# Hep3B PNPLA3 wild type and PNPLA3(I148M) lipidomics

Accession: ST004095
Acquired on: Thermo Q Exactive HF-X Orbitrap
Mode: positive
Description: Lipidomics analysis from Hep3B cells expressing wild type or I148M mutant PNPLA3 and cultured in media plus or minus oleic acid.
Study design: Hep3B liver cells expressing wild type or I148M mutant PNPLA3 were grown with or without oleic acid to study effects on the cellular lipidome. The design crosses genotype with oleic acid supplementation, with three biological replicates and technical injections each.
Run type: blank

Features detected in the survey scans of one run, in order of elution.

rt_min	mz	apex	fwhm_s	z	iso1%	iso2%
10.88	202.1075	8.1e4	24	-	-	-
10.88	704.5129	7.9e4	22	-	-	-
10.88	831.7743	7.6e4	31	-	-	-
10.89	228.2321	1.2e5	50	-	-	-
10.89	233.1535	9.0e4	43	-	-	-
10.89	299.2580	8.7e4	52	-	-	-
10.89	281.2950	8.0e4	23	-	-	-
10.89	302.7929	7.5e4	12	-	-	-
10.91	437.4353	1.6e5	57	-	-	-
10.91	955.7569	1.4e5	10	1	62	-
10.91	271.1903	9.6e4	13	-	-	-
10.91	646.5003	9.3e4	43	-	-	-
10.91	760.5415	8.3e4	16	-	-	-
10.91	774.6711	7.8e4	6	-	-	-
10.92	950.8012	1.8e5	10	1	54	-
10.92	612.1825	1.7e5	25	-	-	-
10.92	498.3999	9.5e4	35	-	-	-
10.92	711.6403	8.6e4	31	-	-	-
10.92	311.2944	7.8e4	34	-	-	-
10.94	933.7751	1.1e5	10	-	-	-
10.94	372.3471	1.0e5	60	-	-	-
10.96	204.1230	9.8e4	38	-	-	-
10.96	849.6337	7.8e4	9	-	-	-
10.97	492.3647	1.1e5	46	-	-	-
10.97	287.1466	8.2e4	29	-	-	-
10.97	386.3275	7.6e4	40	-	-	-
11.00	272.2583	9.4e4	46	-	-	-
11.00	214.4877	9.2e4	6	-	-	-
11.00	304.1752	8.9e4	32	-	-	-
11.00	319.2841	8.2e4	19	-	-	-
11.00	225.1961	8.0e4	30	-	-	-
11.02	602.4739	1.1e5	115	-	-	-
11.02	316.2481	1.0e5	51	-	-	-
11.02	253.1796	7.8e4	6	-	-	-
11.03	277.2160	1.1e5	143	-	-	-
11.03	288.1805	9.7e4	20	-	-	-
11.03	454.4619	9.5e4	46	-	-	-
11.03	260.1856	9.3e4	55	-	-	-
11.03	335.2198	8.8e4	30	-	-	-
11.03	265.2161	7.8e4	21	-	-	-
11.05	606.5671	1.8e5	26	1	43	-
11.06	227.1636	1.0e5	278	-	-	-
11.06	327.2513	1.0e5	27	-	-	-
11.08	288.2168	9.8e4	38	-	-	-
11.09	239.1276	8.2e4	31	-	-	-
11.11	299.1100	9.1e4	39	-	-	-
11.11	470.8524	7.8e4	13	-	-	-
11.13	459.4171	9.4e4	37	-	-	-
11.13	255.1579	8.0e4	4	-	-	-
11.13	682.5983	7.7e4	33	-	-	-
11.14	675.6225	8.2e4	50	-	-	-
11.14	229.1046	7.5e4	19	-	-	-
11.16	351.0992	9.7e4	46	-	-	-
11.17	281.1728	1.2e5	29	-	-	-
11.17	719.6102	9.7e4	16	-	-	-
11.17	284.2947	7.7e4	9	-	-	-
11.19	224.1856	7.8e4	33	-	-	-
11.19	209.1172	7.7e4	16	-	-	-
11.20	684.6614	8.8e4	15	-	-	-
11.20	457.2722	8.7e4	47	-	-	-
11.20	308.2794	8.4e4	15	-	-	-
11.22	447.3444	8.1e4	35	-	-	-
11.25	327.2894	8.0e4	28	-	-	-
11.25	484.4118	7.9e4	18	-	-	-
11.25	438.2273	7.8e4	34	-	-	-
11.28	271.1691	8.3e4	25	-	-	-
11.29	246.1335	8.5e4	22	-	-	-
11.31	261.0658	7.7e4	14	-	-	-
11.32	254.9075	8.3e4	9	-	-	-
11.34	558.4218	8.4e4	24	-	-	-
11.34	283.2631	7.9e4	31	-	-	-
11.34	255.1581	7.7e4	12	-	-	-
11.35	452.3578	9.3e4	19	-	-	-
11.35	267.1586	8.7e4	17	-	-	-
11.37	214.4856	1.6e5	15	-	-	-
11.37	272.1551	1.4e5	40	-	-	-
11.37	444.1863	7.6e4	21	-	-	-
11.38	683.4898	1.4e5	28	-	-	-
11.38	274.2011	1.4e5	51	-	-	-
11.38	226.0120	1.1e5	20	-	-	-
11.38	484.3839	8.9e4	32	-	-	-
11.38	716.5168	8.6e4	30	-	-	-
11.38	362.9262	8.2e4	34	-	-	-
11.38	413.3239	8.2e4	24	-	-	-
11.38	584.4356	7.9e4	23	-	-	-
11.40	331.2174	1.2e5	101	-	-	-
11.40	442.3007	1.0e5	54	-	-	-
11.40	266.1385	9.8e4	46	-	-	-
11.40	528.4106	7.7e4	23	-	-	-
11.41	764.5360	1.2e5	21	-	-	-
11.41	252.9094	9.3e4	7	-	-	-
11.43	239.1640	1.4e5	97	-	-	-
11.43	309.2269	1.1e5	21	-	-	-
11.43	760.5273	1.1e5	7	-	-	-
11.43	725.6542	1.0e5	54	-	-	-
11.43	224.1856	8.3e4	6	-	-	-
11.43	225.1848	7.9e4	6	-	-	-
11.44	744.6693	1.1e5	11	-	-	-
11.44	796.5266	9.4e4	14	-	-	-
11.44	344.3157	8.6e4	54	-	-	-
